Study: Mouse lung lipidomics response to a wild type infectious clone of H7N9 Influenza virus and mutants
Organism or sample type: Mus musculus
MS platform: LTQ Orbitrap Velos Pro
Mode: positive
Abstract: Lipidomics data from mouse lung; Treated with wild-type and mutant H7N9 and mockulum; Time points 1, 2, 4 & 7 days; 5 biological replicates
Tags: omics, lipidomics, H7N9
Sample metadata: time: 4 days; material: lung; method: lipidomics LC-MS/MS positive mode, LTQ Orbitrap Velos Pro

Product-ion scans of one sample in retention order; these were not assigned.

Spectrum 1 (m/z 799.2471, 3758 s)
184.0060:100 184.9935:5 571.5900:2 614.6760:2 616.8287:5 617.5948:3 618.8198:6 656.6042:2 657.7101:8 658.6833:16 711.6978:3 738.7675:2 739.6417:18 740.6969:20 741.7157:3 755.6287:8 756.6090:4 780.7255:5 781.8049:17 782.4258:4

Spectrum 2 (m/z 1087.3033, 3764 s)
266.9839:29 343.0735:16 354.9834:42 356.0892:46 357.1186:30 358.0568:19 371.1763:43 372.1845:26 373.1524:25 429.2024:29 445.1757:42 446.1229:28 447.8765:30 520.2347:15 573.7109:22 577.3455:14 767.7881:20 940.7103:14 951.9587:17 1013.6272:15 1024.1063:38 1027.0839:27 1028.8800:20 1038.3672:100 1043.1517:16 1055.7891:15 1069.1063:52 1070.0195:20

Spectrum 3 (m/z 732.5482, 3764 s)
184.0255:100 313.2423:3 341.3059:2 364.2468:38 365.2333:4 369.3354:11 392.2884:11 393.3016:5 394.2986:2 420.3298:19 591.6029:28 714.6788:13 715.6934:2

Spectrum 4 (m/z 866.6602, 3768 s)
183.9740:100 524.4772:5 582.4423:3 681.7130:16 725.7421:3 784.7058:8 807.6969:4 808.6345:5 848.8632:6

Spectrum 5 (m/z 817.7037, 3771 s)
183.9835:100 184.9546:27 186.0596:10 676.6454:2 757.6282:3 758.6075:5 774.7196:3 798.8177:9 799.8011:16

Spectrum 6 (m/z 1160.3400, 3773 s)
248.9750:2 266.9911:4 281.0833:9 282.0682:7 326.0720:4 341.0670:9 342.1427:5 355.1024:36 356.0938:16 371.1377:6 372.2048:2 429.1364:45 430.1573:36 445.2283:7 502.9770:21 504.1704:10 578.2157:5 795.7300:3 873.1060:3 1096.0953:3 1110.8650:14 1112.2307:100 1125.7771:4 1126.4048:42

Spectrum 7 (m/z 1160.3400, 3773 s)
250.9695:2 266.9328:9 281.0821:18 325.0014:7 341.0809:18 355.1284:57 371.2559:13 415.3501:3 429.0795:90 444.9958:7 503.1591:24 519.2930:3 577.1193:9 651.1236:6 798.8110:3 873.2521:5 903.3896:2 1093.5873:3 1095.2352:3 1109.7860:6 1111.2985:100 1124.3456:7 1125.3889:46

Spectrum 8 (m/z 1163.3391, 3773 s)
267.0875:4 281.0692:12 340.9770:5 342.0466:9 343.0264:8 355.0536:28 356.0968:28 357.1008:17 371.0915:4 372.1338:4 429.1221:23 430.2495:23 431.0828:25 446.2491:7 503.0633:5 504.1273:11 505.2625:9 578.1887:9 580.1589:5 652.3342:6 876.3010:6 1098.3254:10 1112.5359:7 1113.5304:15 1114.2458:100 1115.0243:5 1127.4149:5 1128.3262:42

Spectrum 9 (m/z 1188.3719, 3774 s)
264.9819:5 267.0670:7 281.0187:26 282.0769:16 325.0438:6 341.0840:24 341.9467:11 355.1148:100 356.0995:37 371.1284:20 429.1130:98 430.0173:52 430.9940:6 445.1375:13 446.1378:8 459.1172:5 503.1345:29 504.1460:34 577.1613:8 578.1866:6 584.2999:4 651.1322:11 1095.6460:4 1096.3098:5 1111.5419:17 1112.2990:48 1126.3104:26 1144.8768:4

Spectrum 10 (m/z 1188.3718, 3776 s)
265.0177:6 267.0340:6 281.0200:27 295.1133:5 325.0320:10 326.9844:4 340.9858:30 355.0323:96 356.0840:4 359.2336:3 369.1804:3 371.0510:11 415.1611:3 429.0489:100 445.0924:14 503.1092:40 577.1193:9 829.2954:3 962.3949:3 1095.1295:5 1102.6033:2 1110.4437:9 1111.3817:33 1112.1914:3 1125.4438:24 1169.8517:4 1179.2097:3

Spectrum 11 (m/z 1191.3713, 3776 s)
281.0472:28 325.0421:9 341.0459:24 342.0547:25 342.9893:9 355.0834:71 356.0406:51 357.0807:56 358.1042:10 371.2098:10 372.1986:7 373.2517:8 417.0876:8 429.1604:72 430.1520:63 431.1115:55 432.1074:28 446.1518:8 503.1076:22 504.1415:18 505.1482:20 506.1931:18 578.4398:10 653.1403:13 1098.2250:8 1113.0073:8 1114.2159:100 1128.4177:39

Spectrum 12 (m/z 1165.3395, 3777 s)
281.0815:10 282.0659:4 282.9858:4 324.9472:3 341.1117:3 343.0060:9 344.0905:4 355.1295:19 356.0655:13 357.0473:20 358.0963:12 359.0748:5 373.1282:4 429.0933:10 430.0829:11 431.1229:23 432.1310:17 433.1445:9 447.5144:3 504.1818:5 505.1129:7 506.0638:6 1100.3582:5 1113.6071:3 1115.0673:14 1116.2802:100 1130.3264:29 1147.1481:3

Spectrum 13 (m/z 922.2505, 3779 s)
207.0219:8 237.0123:100 266.9908:3 280.9885:8 311.0330:13 341.0879:6 354.9901:11 371.0526:12 385.0771:5 429.0797:10 445.1034:10 459.1321:7 503.1413:4 519.0820:4 533.1766:5 607.1771:9

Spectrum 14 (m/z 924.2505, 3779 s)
223.0625:8 237.0789:100 238.0792:23 239.0753:20 311.0956:4 383.7320:3 385.4623:3 452.2910:2 501.6911:3 502.6588:3 559.9112:3 579.2867:3 716.7334:3 729.6067:3 788.5190:3 882.8292:3

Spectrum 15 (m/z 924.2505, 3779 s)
207.0189:3 237.0294:100 238.0463:24 238.9889:25 281.0259:5 311.0532:9 312.1113:5 313.1320:5 341.1383:5 342.0682:5 355.0987:10 356.0098:4 357.0062:3 371.0885:10 373.0450:4 385.3096:6 386.1624:4 387.0120:3 429.1669:10 430.0782:4 445.3063:4 459.1284:3 461.2610:4 505.1896:4 521.1744:5 535.1875:3 608.1663:4 609.1993:5

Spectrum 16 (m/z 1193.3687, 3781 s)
269.0011:21 270.0273:15 282.1028:57 327.0396:31 340.9722:20 342.9967:34 345.9903:19 355.2488:40 356.1307:54 357.1046:50 358.0599:60 373.2425:16 374.0425:19 429.1403:21 430.1956:51 431.0942:67 432.0794:50 433.1196:33 445.2198:29 446.2444:36 504.3926:20 506.2144:54 578.0555:16 654.4531:24 1098.9335:18 1116.2150:74 1130.4825:100 1157.8225:20

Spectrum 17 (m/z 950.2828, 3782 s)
237.0268:65 266.0930:16 311.2499:17 371.1374:21 445.2145:42 448.3166:18 551.7584:17 583.5267:18 602.6952:31 650.4270:15 666.5139:26 727.1384:26 736.6271:20 755.8478:20 804.6060:17 810.7358:46 822.8322:28 829.5349:21 835.7461:23 840.9697:17 869.0387:21 871.5392:17 873.5715:28 889.8217:20 891.3600:25 905.2039:16 931.7969:100 932.8766:86

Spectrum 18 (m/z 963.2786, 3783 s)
306.0248:33 386.2775:19 457.1278:20 513.2874:19 594.3925:19 615.4888:32 637.1853:25 674.7164:39 707.6179:25 731.4448:21 742.8107:34 747.9653:18 753.6362:18 799.9055:37 819.7655:20 848.8977:35 855.8513:20 860.7004:18 881.8889:50 882.9521:23 900.8385:32 903.6766:48 904.8256:36 920.6143:51 927.6238:33 931.9530:23 945.0728:100 945.9500:71

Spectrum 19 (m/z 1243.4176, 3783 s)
559.3467:17 640.3899:18 646.0684:75 664.2342:14 683.1348:14 836.7356:15 939.8231:28 982.1194:9 1019.4075:54 1020.3788:25 1055.0675:36 1073.1483:49 1097.4008:17 1101.9153:10 1163.0737:11 1167.0797:56 1169.8303:56 1184.1349:34 1196.3341:23 1199.2354:89 1207.9908:100 1214.3361:32 1215.8252:31 1224.6736:47 1226.9214:84

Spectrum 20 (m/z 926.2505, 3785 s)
207.1474:9 209.0295:5 237.0516:100 238.0774:47 239.1760:72 240.0767:10 241.1295:7 267.0431:6 311.1390:9 312.2039:5 313.3242:6 341.0986:5 356.3624:5 357.2238:9 358.1531:5 372.3384:8 373.1424:9 431.2017:11 432.1255:5 447.2355:10 521.2156:6 534.2981:6 536.2735:4 609.3924:7 628.4499:5 866.7350:17 894.2682:8 908.8235:7

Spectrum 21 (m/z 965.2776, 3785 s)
389.2772:15 435.4379:16 513.3320:14 565.2804:13 637.7867:13 680.3668:12 683.7885:15 687.6729:14 695.3524:37 723.9182:16 774.5730:16 779.7419:13 781.9845:18 783.9623:21 872.0482:25 875.1110:13 877.7985:29 878.7719:15 880.2970:25 888.8663:15 892.8007:16 901.7887:13 905.5098:25 906.5403:45 907.7739:17 910.1959:14 947.5901:100 948.7369:25

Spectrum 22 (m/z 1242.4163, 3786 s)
350.0861:15 617.5688:13 661.6226:17 731.8115:13 835.2307:12 856.9548:19 877.8123:14 920.7410:23 931.6088:33 957.9380:21 967.8229:13 987.9065:13 1004.5999:30 1047.9728:19 1062.9139:19 1107.9955:14 1141.8506:13 1143.1173:16 1156.2917:19 1180.7465:30 1181.6594:12 1183.1587:27 1184.4059:13 1187.1763:18 1207.5640:12 1215.4395:12 1224.0978:100 1225.3008:27

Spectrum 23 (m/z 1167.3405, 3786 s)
166.1587:68 206.8017:70 280.0703:69 388.7088:70 439.8256:72 465.0249:74 683.5662:70 1152.2615:100 1152.7396:82

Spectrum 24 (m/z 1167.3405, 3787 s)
1118.4297:100 1150.1370:56

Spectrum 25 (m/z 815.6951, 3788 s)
184.0078:100 184.9794:11 186.0407:2 796.7471:5 797.7566:13

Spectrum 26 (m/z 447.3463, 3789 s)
85.0887:19 99.0658:15 141.0438:71 149.0185:5 289.0180:100 289.6866:3 307.1395:30 430.9996:6

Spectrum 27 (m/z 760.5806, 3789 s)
184.0336:100 185.0733:3 281.0679:9 282.0077:5 283.0320:5 364.2497:3 365.3240:4 366.3218:2 368.4041:3 392.3320:6 393.3028:8 394.3136:5 420.4467:2 421.3318:4 422.3521:3 429.0779:3 430.1915:3 431.0996:5 503.0896:4 504.1521:5 505.1203:14 619.6658:42 742.7780:10

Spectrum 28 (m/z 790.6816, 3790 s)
184.0073:100 184.9995:20 185.9740:5 605.5809:7 649.5555:8 747.6152:5 771.7744:2 772.7288:11

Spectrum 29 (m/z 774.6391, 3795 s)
184.0121:100 184.9853:3 385.2784:2 390.2444:7 633.6234:79 650.6580:7 731.5338:14 756.6945:9

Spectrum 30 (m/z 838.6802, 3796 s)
124.9998:3 146.9817:8 184.0731:100 185.0768:3 654.6122:3 655.6174:15 656.6227:14 779.6094:6 780.6149:7

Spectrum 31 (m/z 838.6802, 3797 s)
184.0534:17 654.6440:7 655.6844:4 656.6747:2 698.7809:8 778.9042:12 779.7100:100 780.6561:41 781.4884:2 792.6553:3 821.7922:5

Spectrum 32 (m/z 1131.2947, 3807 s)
250.9261:9 267.0689:31 269.1385:9 281.0646:28 282.1049:14 297.1561:10 325.0435:21 325.9983:11 326.8915:13 341.0360:42 342.0376:25 355.0572:91 356.0410:62 357.0842:41 371.0690:100 372.0730:70 373.1248:38 429.0847:59 430.1179:33 431.1834:36 445.1861:85 446.1317:33 447.0805:46 503.1067:14 504.3449:11 519.0882:13 520.1819:10 521.2034:17

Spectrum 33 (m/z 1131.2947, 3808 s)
251.0389:10 252.0343:6 266.9414:31 268.1365:10 281.0765:25 282.1538:13 285.0633:3 325.0621:14 326.0329:7 339.0112:4 341.0482:52 342.1284:17 355.0730:100 356.1154:45 359.3496:5 371.1255:77 372.1160:41 415.2194:6 429.0939:57 430.2031:26 445.1572:82 446.1326:42 503.1886:9 504.1843:16 519.1000:23 520.2120:15 594.2793:4 1113.0336:6

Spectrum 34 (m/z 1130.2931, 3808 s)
248.9895:2 250.8784:9 264.9792:3 266.9624:39 269.0497:2 281.0455:35 285.0560:3 296.9797:3 324.9586:17 327.0019:4 340.9579:56 342.0258:2 355.0535:95 371.0510:100 415.1224:3 429.0710:63 429.9455:3 445.0685:88 445.8904:2 503.1261:18 504.0691:2 519.0786:29 577.0677:3 593.2432:2 741.3851:3 1111.8373:3 1112.4901:3

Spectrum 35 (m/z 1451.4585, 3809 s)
681.1570:9 708.9828:23 735.8947:100 748.3853:14 765.5374:34 803.8781:55 810.9943:31 813.6302:84 832.5869:38 875.6288:61 878.5194:20 934.4235:56 955.7529:43 1023.0018:73 1048.2876:49 1095.6515:26 1211.3042:38 1300.3210:39 1377.5234:43 1408.0107:78 1419.3478:60 1434.1703:79

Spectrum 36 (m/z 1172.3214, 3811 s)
341.8940:14 444.2639:14 531.6101:15 552.3458:17 665.4914:14 727.8898:27 812.6141:19 836.7505:39 837.7800:23 870.6429:13 880.1945:13 935.5341:13 950.0233:12 957.1340:14 972.5653:18 973.7479:21 1006.8857:12 1024.3743:14 1053.1504:15 1072.1514:31 1074.5262:18 1087.5851:13 1091.8463:27 1097.7015:12 1113.1859:34 1128.1975:15 1137.2422:25 1155.8995:100

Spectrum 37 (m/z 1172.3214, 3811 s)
417.0884:33 433.2964:27 534.0016:23 771.9662:60 790.4224:23 808.5839:30 809.9454:38 835.8792:27 836.9332:26 892.6989:25 897.7856:31 901.8030:50 906.1027:22 909.1931:22 915.8556:29 916.8405:23 919.6326:93 1010.6160:31 1049.8937:25 1069.5973:25 1071.8660:37 1094.9746:29 1114.6141:47 1128.8793:27 1136.6411:59 1142.2869:23 1154.0513:96 1155.0182:100

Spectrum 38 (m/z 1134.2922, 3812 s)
250.9451:24 267.0242:30 268.9788:31 281.0479:30 282.0243:18 283.0887:17 284.0014:15 341.0735:44 341.9683:39 343.0142:42 355.0490:78 356.0673:63 357.0923:75 358.0553:16 359.1154:16 371.0518:84 372.1221:79 373.1700:82 429.0844:28 430.0921:45 431.1346:34 432.1775:34 445.1032:58 446.1162:100 447.1198:83 448.1092:33 449.1001:25 521.1007:25

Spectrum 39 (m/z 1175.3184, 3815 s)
268.0070:26 357.1636:28 374.4149:26 411.3604:29 549.2629:37 577.4507:29 711.6643:29 777.6986:29 778.5178:27 816.1860:36 835.6663:32 890.8165:37 948.0363:30 957.2101:35 1015.4326:37 1041.8700:26 1042.9008:26 1046.0483:31 1075.9103:24 1081.1692:28 1091.3215:27 1094.1584:26 1114.0063:28 1115.2533:26 1126.7621:26 1140.4717:25 1157.8190:100 1158.4290:41

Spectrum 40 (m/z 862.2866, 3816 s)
207.0830:8 207.9808:3 237.0380:100 266.9142:3 281.1179:4 311.0916:15 341.0215:3 355.0714:13 369.1821:3 371.0846:12 385.1975:4 429.1532:5 445.1521:7 459.1576:8 519.2841:3 533.1379:5 607.2465:5 677.6541:9 678.7356:4 679.7053:5 681.2391:4 721.6421:3 775.6515:5 802.6299:55 803.6556:42 804.6899:3 844.0861:3 844.7950:3

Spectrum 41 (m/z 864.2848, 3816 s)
183.9977:8 206.9971:11 207.9681:6 236.9931:100 237.9940:36 239.0862:34 311.0922:12 312.0762:7 313.1177:7 355.1492:11 357.0558:6 371.0708:8 372.0715:5 373.0959:6 445.1558:4 461.2089:6 521.1315:4 609.3219:5 679.6554:10 680.6187:5 681.5896:8 723.6765:14 782.5751:5 803.6096:5 804.6194:46 805.5923:39 832.0769:4 846.7246:7

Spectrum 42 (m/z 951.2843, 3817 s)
237.0123:15 311.1765:3 321.9872:5 341.0835:2 349.2934:3 390.3706:2 607.2037:4 670.6973:4 681.3073:4 701.3940:2 755.5300:4 812.8036:5 875.6622:3 889.5526:3 891.5789:8 892.6825:11 893.8229:6 894.7439:3 902.3510:9 903.2837:100 903.9033:2 906.6086:2 908.0065:4 908.9326:2 910.0471:2 916.8525:3 933.8650:17 934.8341:17

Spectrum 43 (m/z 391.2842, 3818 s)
71.0927:13 113.0776:35 148.9410:99 167.0025:21 259.9934:2 261.0271:25 279.1073:100 279.9468:3 373.2902:14

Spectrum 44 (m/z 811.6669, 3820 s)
184.0299:21 627.6222:4 628.6504:6 670.7224:13 750.9077:7 751.7161:70 752.6505:100 753.4960:4 793.7682:6

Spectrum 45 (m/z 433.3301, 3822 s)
85.1029:31 99.0444:17 127.0916:64 141.0788:71 149.0083:16 208.9981:4 210.9389:6 275.1045:100 289.0890:96 293.1448:32 307.1942:25 318.9030:8 320.9264:58 321.7912:4 322.9229:34 323.9590:3 343.1372:3 345.0694:11 370.2537:4 373.3189:2 375.3327:2 388.2997:4 397.3677:3 414.7042:2 415.4536:19 416.2987:6 424.9393:6

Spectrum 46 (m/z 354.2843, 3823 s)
103.0560:100 175.0574:70 266.9645:8 336.3868:7 337.2426:33

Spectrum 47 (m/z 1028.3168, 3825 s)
163.0603:5 223.0634:5 237.0792:100 238.0798:22 239.0759:18 311.0984:5 312.0994:2

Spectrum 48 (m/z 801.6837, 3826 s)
184.0646:100 660.6866:12 759.6210:2 782.8674:2 783.7810:23

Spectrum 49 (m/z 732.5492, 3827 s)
183.9974:100 364.2334:22 365.2278:3 369.3217:7 383.3810:2 392.2499:6 393.3906:3 394.2828:2 420.2741:11 459.3334:2 591.5740:20 714.6123:10 715.6239:9

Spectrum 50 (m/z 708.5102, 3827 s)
184.0730:17 185.0769:4 439.2025:22 495.2652:100 551.3272:40 607.3900:7

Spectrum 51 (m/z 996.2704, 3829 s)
206.9389:4 236.9909:100 266.9666:3 281.1240:4 311.0236:16 340.9554:5 355.0271:14 371.0622:7 385.1507:6 429.0119:11 445.0746:6 459.0557:5 503.1774:6 533.2650:3 607.1575:9 681.2217:3 755.2842:2 834.8468:3 936.6989:3 964.4723:3 977.8793:7 978.8732:4
